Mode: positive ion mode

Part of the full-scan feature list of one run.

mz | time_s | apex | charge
656.536 | 995 | 4.4e2 | 1
445.330 | 995 | 2.0e2 | -
562.517 | 995 | 1.8e2 | -
612.507 | 996 | 4.1e2 | 1
570.467 | 996 | 2.1e2 | -
564.546 | 996 | 1.8e2 | -
569.477 | 997 | 1.9e2 | -
568.483 | 998 | 4.0e2 | -
529.415 | 998 | 2.1e2 | -
572.459 | 999 | 2.1e2 | -
524.470 | 1000 | 3.8e2 | -
538.501 | 1000 | 2.8e2 | -
525.461 | 1000 | 2.2e2 | -
485.384 | 1001 | 2.4e2 | 1
494.450 | 1001 | 1.9e2 | 1
401.286 | 1001 | 1.8e2 | -
447.350 | 1001 | 2.4e2 | -
480.430 | 1001 | 2.1e2 | -
441.358 | 1001 | 1.9e2 | -
391.278 | 1002 | 1.8e3 | -
392.288 | 1002 | 6.5e2 | -
413.266 | 1002 | 6.2e2 | 1
149.022 | 1002 | 5.3e2 | 1
803.554 | 1002 | 3.5e2 | 1
279.158 | 1002 | 2.8e2 | 1
167.035 | 1002 | 1.7e2 | -
393.303 | 1003 | 3.3e2 | -
529.420 | 1004 | 1.9e2 | -
371.311 | 1004 | 3.1e2 | 1
564.538 | 1005 | 1.8e2 | -
445.327 | 1006 | 1.9e2 | -
600.502 | 1006 | 1.6e2 | -
624.202 | 1007 | 2.4e2 | 1
610.184 | 1007 | 1.4e3 | -
611.187 | 1007 | 9.1e2 | -
612.186 | 1007 | 6.4e2 | 1
393.309 | 1007 | 1.8e2 | -
536.502 | 1008 | 1.7e2 | -
564.545 | 1008 | 1.8e2 | -
538.518 | 1009 | 2.0e2 | -
447.355 | 1010 | 2.0e2 | -
562.527 | 1010 | 1.6e2 | -
547.458 | 1011 | 1.6e2 | -
564.540 | 1012 | 2.0e2 | -
468.403 | 1012 | 1.7e2 | -
484.385 | 1013 | 2.6e2 | -
440.364 | 1014 | 2.2e2 | -
449.378 | 1014 | 2.0e2 | -
461.379 | 1014 | 1.7e2 | -
578.562 | 1015 | 1.9e2 | 1
524.501 | 1015 | 1.9e2 | -
548.495 | 1015 | 1.7e2 | -
614.497 | 1016 | 2.2e2 | -
658.519 | 1017 | 2.0e2 | 1
536.165 | 1018 | 1.1e3 | 1
562.523 | 1020 | 1.8e2 | -
440.360 | 1021 | 2.5e2 | -
482.419 | 1021 | 1.9e2 | -
702.216 | 1021 | 3.3e2 | 1
556.452 | 1022 | 1.7e2 | -
563.515 | 1022 | 1.7e2 | -
592.573 | 1022 | 2.4e2 | -
573.467 | 1022 | 2.0e2 | -
632.602 | 1022 | 1.7e2 | -
321.312 | 1023 | 6.0e2 | 1
228.194 | 1023 | 4.4e2 | -
447.360 | 1023 | 2.2e2 | -
675.675 | 1023 | 5.6e3 | 1
338.306 | 1023 | 2.6e3 | -
339.331 | 1023 | 2.3e3 | -
338.776 | 1023 | 1.8e3 | -
338.877 | 1023 | 1.8e3 | -
338.617 | 1023 | 8.8e2 | -
406.329 | 1023 | 2.3e2 | -
431.339 | 1023 | 2.0e2 | 1
384.350 | 1023 | 1.7e2 | -
566.561 | 1024 | 2.2e2 | 1
482.408 | 1024 | 2.1e2 | -
496.451 | 1024 | 2.1e2 | -
531.432 | 1024 | 2.0e2 | -
650.652 | 1024 | 1.8e2 | -
602.550 | 1024 | 1.7e2 | -
576.538 | 1024 | 2.2e2 | -
575.476 | 1024 | 1.9e2 | -
473.380 | 1024 | 1.8e2 | -
498.400 | 1024 | 1.8e2 | -
568.576 | 1024 | 1.7e2 | 1
312.325 | 1025 | 3.9e2 | 1
614.507 | 1025 | 2.5e2 | -
606.589 | 1025 | 2.3e2 | -
561.474 | 1025 | 1.9e2 | -
628.544 | 1025 | 1.7e2 | -
646.614 | 1025 | 1.7e2 | -
449.381 | 1025 | 2.2e2 | -
600.503 | 1025 | 2.0e2 | -
524.512 | 1025 | 1.8e2 | -
529.425 | 1025 | 1.8e2 | -
540.539 | 1025 | 1.7e2 | -
658.524 | 1025 | 1.7e2 | -
454.400 | 1026 | 3.5e2 | -
538.520 | 1026 | 2.3e2 | -
604.573 | 1026 | 2.2e2 | -
445.328 | 1026 | 2.2e2 | -
590.556 | 1026 | 2.1e2 | 1
600.514 | 1026 | 1.9e2 | -
582.590 | 1026 | 1.9e2 | -
615.514 | 1026 | 1.8e2 | -
607.590 | 1026 | 1.7e2 | -
571.467 | 1026 | 2.0e2 | -
656.565 | 1026 | 1.7e2 | -
494.446 | 1026 | 1.7e2 | -
508.472 | 1026 | 1.7e2 | -
570.465 | 1027 | 2.3e2 | -
468.402 | 1027 | 2.0e2 | -
549.480 | 1027 | 1.9e2 | -
438.383 | 1027 | 1.9e2 | -
594.587 | 1027 | 2.4e2 | -
620.603 | 1027 | 2.3e2 | -
562.517 | 1027 | 2.1e2 | -
632.605 | 1027 | 1.9e2 | -
534.487 | 1027 | 1.7e2 | -
440.362 | 1028 | 2.6e2 | -
572.464 | 1028 | 2.6e2 | -
608.603 | 1028 | 2.4e2 | 1
580.575 | 1028 | 2.4e2 | -
437.378 | 1028 | 1.8e2 | -
564.537 | 1028 | 2.6e2 | -
571.461 | 1028 | 2.2e2 | -
503.403 | 1028 | 1.7e2 | -
588.534 | 1028 | 1.7e2 | -
526.432 | 1029 | 1.9e2 | -
557.452 | 1029 | 1.6e2 | -
484.386 | 1029 | 3.1e2 | -
522.490 | 1029 | 1.9e2 | -
574.508 | 1029 | 1.9e2 | -
482.417 | 1030 | 2.2e2 | -
618.589 | 1030 | 1.9e2 | -
596.604 | 1030 | 1.7e2 | -
556.453 | 1030 | 1.6e2 | -
510.493 | 1030 | 1.6e2 | -
550.523 | 1031 | 2.5e2 | -
604.567 | 1031 | 2.4e2 | -
571.468 | 1031 | 2.1e2 | -
548.500 | 1031 | 2.0e2 | -
396.334 | 1031 | 1.7e2 | -
517.420 | 1031 | 1.7e2 | -
489.380 | 1031 | 1.9e2 | -
634.619 | 1032 | 2.0e2 | -
628.538 | 1032 | 1.7e2 | -
520.472 | 1032 | 1.7e2 | -
563.493 | 1032 | 1.9e2 | -
449.376 | 1032 | 1.8e2 | -
586.491 | 1033 | 1.9e2 | -
618.584 | 1034 | 1.9e2 | -
572.456 | 1034 | 2.5e2 | -
419.324 | 1034 | 2.2e2 | -
636.633 | 1034 | 1.6e2 | -
614.507 | 1035 | 2.3e2 | -
524.502 | 1035 | 2.0e2 | -
542.437 | 1035 | 1.6e2 | -
566.557 | 1035 | 2.4e2 | -
571.461 | 1036 | 1.9e2 | -
578.555 | 1037 | 2.4e2 | -
628.537 | 1037 | 1.7e2 | -
622.617 | 1037 | 1.9e2 | -
562.519 | 1038 | 2.2e2 | -
482.417 | 1038 | 2.2e2 | -
445.322 | 1038 | 2.1e2 | -
648.631 | 1038 | 1.7e2 | -
468.404 | 1038 | 1.8e2 | -
602.550 | 1039 | 1.7e2 | -
441.348 | 1039 | 1.7e2 | -
459.356 | 1040 | 2.0e2 | -
694.502 | 1040 | 2.3e2 | 1
764.541 | 1041 | 4.6e2 | 1
763.523 | 1041 | 4.5e2 | -
750.528 | 1041 | 3.0e2 | 1
663.460 | 1041 | 2.9e2 | 1
708.515 | 1041 | 2.2e2 | -
618.589 | 1042 | 1.9e2 | -
620.602 | 1042 | 2.1e2 | -
538.516 | 1042 | 2.1e2 | -
517.424 | 1043 | 1.6e2 | -
508.467 | 1043 | 1.7e2 | -
585.476 | 1043 | 1.7e2 | -
632.600 | 1044 | 2.0e2 | -
604.575 | 1045 | 1.9e2 | -
700.598 | 1045 | 1.7e2 | -
758.226 | 1045 | 2.1e2 | 1
542.434 | 1045 | 1.8e2 | -
526.432 | 1045 | 1.7e2 | -
440.364 | 1046 | 2.8e2 | -
536.506 | 1046 | 2.1e2 | -
586.487 | 1046 | 1.9e2 | -
549.486 | 1046 | 1.7e2 | -
445.327 | 1046 | 1.9e2 | -
702.548 | 1046 | 1.8e2 | -
860.668 | 1046 | 1.7e2 | 1
484.391 | 1047 | 2.9e2 | -
580.573 | 1047 | 2.2e2 | -
548.503 | 1047 | 2.0e2 | -
604.569 | 1047 | 2.0e2 | -
600.507 | 1047 | 1.9e2 | -
537.504 | 1047 | 1.7e2 | -
614.511 | 1047 | 2.2e2 | -
618.585 | 1048 | 2.3e2 | -
816.645 | 1048 | 1.9e2 | 1
636.623 | 1048 | 1.6e2 | -
562.512 | 1049 | 2.1e2 | -
551.508 | 1049 | 1.7e2 | -
602.544 | 1049 | 1.7e2 | -
529.431 | 1049 | 1.7e2 | -
772.618 | 1049 | 2.7e2 | 1
552.538 | 1049 | 2.4e2 | -
698.219 | 1049 | 2.1e2 | -
445.322 | 1049 | 1.9e2 | -
648.625 | 1049 | 1.7e2 | -
684.204 | 1050 | 6.9e2 | 1
728.595 | 1050 | 2.7e2 | 1
576.537 | 1050 | 1.9e2 | -
489.379 | 1051 | 2.1e2 | -
684.571 | 1051 | 3.2e2 | 1
615.515 | 1051 | 1.9e2 | -
551.499 | 1052 | 1.7e2 | -
572.454 | 1052 | 2.2e2 | -
640.546 | 1053 | 3.0e2 | 1
614.512 | 1053 | 2.2e2 | -
641.538 | 1053 | 1.7e2 | -
528.416 | 1053 | 2.7e2 | -
596.513 | 1054 | 2.5e2 | -
536.507 | 1054 | 2.0e2 | -
600.499 | 1054 | 1.9e2 | -
563.494 | 1054 | 1.8e2 | -
552.511 | 1055 | 3.4e2 | -
508.465 | 1055 | 2.0e2 | -
102.127 | 1055 | 1.9e2 | -
553.502 | 1055 | 1.9e2 | -
573.464 | 1055 | 1.8e2 | -
513.415 | 1056 | 2.1e2 | 1
557.454 | 1056 | 2.0e2 | -
524.505 | 1056 | 1.9e2 | -
622.615 | 1056 | 1.9e2 | 1
401.287 | 1056 | 2.4e2 | 1
538.518 | 1057 | 1.9e2 | -
357.260 | 1057 | 1.9e2 | -
531.428 | 1058 | 1.9e2 | -
578.549 | 1059 | 2.3e2 | -
510.487 | 1059 | 1.7e2 | -
586.491 | 1060 | 2.0e2 | -
487.384 | 1060 | 1.8e2 | -
526.427 | 1060 | 1.7e2 | -
790.253 | 1060 | 1.6e2 | 1
776.237 | 1060 | 2.5e2 | 1
482.427 | 1060 | 1.8e2 | -
585.484 | 1060 | 1.8e2 | -
587.493 | 1060 | 1.7e2 | -
520.466 | 1060 | 1.6e2 | -
498.402 | 1061 | 1.9e2 | -
636.635 | 1061 | 1.8e2 | -
410.351 | 1061 | 2.1e2 | -
551.491 | 1061 | 2.0e2 | -
465.405 | 1061 | 1.8e2 | -
561.468 | 1061 | 1.8e2 | -
628.537 | 1061 | 1.8e2 | -
578.555 | 1062 | 2.3e2 | -
529.431 | 1062 | 1.8e2 | -
475.393 | 1062 | 2.2e2 | -
536.502 | 1062 | 1.9e2 | -
552.541 | 1063 | 2.1e2 | -
587.483 | 1063 | 1.7e2 | -
601.505 | 1063 | 1.7e2 | -
576.532 | 1063 | 2.0e2 | -
468.402 | 1063 | 1.8e2 | -
407.332 | 1063 | 1.8e2 | -
447.362 | 1063 | 1.8e2 | -
534.488 | 1063 | 1.8e2 | -
566.548 | 1064 | 2.3e2 | -
548.508 | 1064 | 1.9e2 | -
451.393 | 1064 | 2.0e2 | -
571.466 | 1064 | 1.8e2 | -
522.488 | 1064 | 1.8e2 | -
477.407 | 1064 | 1.7e2 | -
463.394 | 1065 | 2.5e2 | -
461.378 | 1065 | 2.3e2 | -
538.524 | 1065 | 2.1e2 | -
419.331 | 1065 | 2.1e2 | -
496.444 | 1065 | 1.9e2 | -
421.345 | 1065 | 1.8e2 | -
632.603 | 1065 | 1.8e2 | -
600.507 | 1065 | 1.8e2 | -
433.348 | 1065 | 1.8e2 | -
529.422 | 1065 | 1.8e2 | -
535.482 | 1065 | 1.7e2 | -
614.510 | 1065 | 2.5e2 | -
482.422 | 1065 | 2.4e2 | -
586.486 | 1065 | 2.1e2 | -
573.473 | 1065 | 1.9e2 | -
556.450 | 1065 | 1.6e2 | -
527.432 | 1065 | 1.6e2 | -
454.382 | 1066 | 2.3e2 | -
570.464 | 1066 | 2.0e2 | -
510.488 | 1066 | 1.6e2 | 1
487.820 | 1066 | 3.5e2 | -
445.331 | 1067 | 2.1e2 | -
646.611 | 1067 | 1.7e2 | -
486.820 | 1067 | 8.6e2 | 1
144.979 | 1067 | 5.9e2 | -
527.847 | 1067 | 5.4e2 | 1
146.980 | 1067 | 3.7e2 | -
484.828 | 1067 | 2.0e2 | -
445.793 | 1068 | 2.2e2 | -
336.872 | 1069 | 9.3e2 | -
293.847 | 1069 | 8.8e2 | -
338.870 | 1069 | 8.6e2 | -
334.873 | 1069 | 6.7e2 | -
112.016 | 1069 | 6.3e2 | -
340.870 | 1069 | 5.1e2 | -
100.510 | 1069 | 4.8e2 | -
192.977 | 1069 | 4.6e2 | -
180.953 | 1069 | 4.2e2 | -
107.962 | 1069 | 3.4e2 | -
139.989 | 1069 | 3.0e2 | -
289.853 | 1069 | 2.7e2 | -
337.879 | 1069 | 1.9e2 | -
102.508 | 1069 | 7.6e2 | -
139.924 | 1069 | 6.2e2 | -
141.922 | 1069 | 6.1e2 | -
123.956 | 1069 | 4.6e2 | -
103.507 | 1069 | 4.5e2 | -
143.921 | 1069 | 4.1e2 | -
152.952 | 1069 | 3.6e2 | -
104.507 | 1069 | 3.5e2 | -
194.977 | 1069 | 3.5e2 | -
298.854 | 1069 | 2.8e2 | -
109.961 | 1069 | 2.5e2 | -
312.886 | 1069 | 1.7e2 | -
241.886 | 1070 | 2.4e2 | -
145.923 | 1070 | 2.1e2 | -
182.953 | 1070 | 5.9e2 | -
184.949 | 1070 | 3.0e2 | -
223.990 | 1070 | 2.0e2 | -
144.983 | 1071 | 2.5e2 | -
133.929 | 1071 | 1.7e2 | -
131.930 | 1071 | 3.5e2 | -
153.952 | 1073 | 2.0e2 | -
149.953 | 1074 | 4.5e2 | 1
110.017 | 1074 | 3.9e2 | -
158.960 | 1075 | 6.7e2 | -
130.966 | 1075 | 3.4e2 | 1
299.888 | 1075 | 1.6e2 | -
182.982 | 1076 | 4.7e2 | -
295.882 | 1076 | 2.1e2 | -
111.977 | 1076 | 2.1e2 | -
128.952 | 1076 | 2.6e2 | -
154.989 | 1078 | 4.1e2 | -
141.954 | 1081 | 9.0e2 | -
113.959 | 1081 | 8.3e2 | -
258.883 | 1081 | 3.5e2 | 1
287.888 | 1082 | 3.2e2 | -
246.862 | 1083 | 2.6e2 | -
